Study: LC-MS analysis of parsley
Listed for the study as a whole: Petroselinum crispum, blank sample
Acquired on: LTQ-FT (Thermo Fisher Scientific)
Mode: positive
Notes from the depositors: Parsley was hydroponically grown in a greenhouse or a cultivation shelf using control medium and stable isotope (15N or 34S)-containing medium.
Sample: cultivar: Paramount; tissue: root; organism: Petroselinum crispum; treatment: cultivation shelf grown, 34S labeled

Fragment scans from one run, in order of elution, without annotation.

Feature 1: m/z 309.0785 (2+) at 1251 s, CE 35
359.1057	999
300.6896	938
129.9427	912
488.1482	620
277.5991	410
271.6968	353
244.5500	268
542.2008	133
413.1755	121
489.2595	108
360.2166	98
278.2294	95
385.0605	72
245.2142	57
131.0225	41
543.2611	34
291.2191	28
181.0180	25
263.1217	22
233.0598	21
470.3158	20

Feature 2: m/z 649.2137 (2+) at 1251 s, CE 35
478.8337	999
586.0817	375
309.0662	213
520.6183	212
827.5954	203
308.1968	202
601.5255	182
583.8827	162
615.3601	142
630.8633	111

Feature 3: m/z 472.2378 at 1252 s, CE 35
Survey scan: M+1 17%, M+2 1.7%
264.2696	999
454.2744	652
203.9914	246
429.1303	189
226.0499	162
220.8411	149

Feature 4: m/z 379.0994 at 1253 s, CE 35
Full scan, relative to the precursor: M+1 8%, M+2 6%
361.1285	999
247.1643	633
335.1849	432
313.8578	341
337.9972	267
204.1976	241
333.1090	241
309.0460	177
128.0628	152
322.1089	139

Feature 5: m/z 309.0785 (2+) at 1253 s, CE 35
359.1047	999
129.9217	954
300.5253	796
488.1356	688
277.6662	527
271.7427	377
244.7197	348
301.1412	200
542.2028	153
489.2088	121
413.2254	114
360.2087	88
385.1186	68
130.9321	55
543.2902	38
263.1866	27
414.1830	23
181.0473	23
233.0299	21
262.5286	20

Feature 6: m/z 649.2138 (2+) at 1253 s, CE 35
478.3676	999
309.1557	429
479.1987	100

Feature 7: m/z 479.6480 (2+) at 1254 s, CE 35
309.0914	999
617.2731	91
309.7614	64

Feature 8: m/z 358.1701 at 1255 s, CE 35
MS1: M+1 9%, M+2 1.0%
294.8394	999
340.8173	596
258.7206	307
208.8525	132
340.0682	60
114.8537	47

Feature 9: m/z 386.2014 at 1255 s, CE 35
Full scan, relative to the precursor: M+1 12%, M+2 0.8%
368.1143	999
259.0571	711
115.0518	666
295.0281	623
367.3257	357
332.2024	311
172.9886	245
252.9256	201
122.9808	200

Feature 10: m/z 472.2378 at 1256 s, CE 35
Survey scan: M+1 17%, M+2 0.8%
264.1646	999
454.3421	728
273.9511	200
432.8685	153
425.6543	129
238.9163	118
244.2718	117
204.2527	106
426.4057	105
136.1051	82

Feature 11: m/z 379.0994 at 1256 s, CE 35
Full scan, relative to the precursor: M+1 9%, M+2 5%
361.0360	999
247.0550	427
305.2827	224
273.1668	147
332.3503	147
354.4027	106
322.3187	105
359.1867	98
231.0944	91
232.0747	84
253.8184	77
249.2510	70

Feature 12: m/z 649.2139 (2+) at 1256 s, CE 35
478.8149	999
309.2904	421
308.5753	355
460.5106	243
331.8811	176
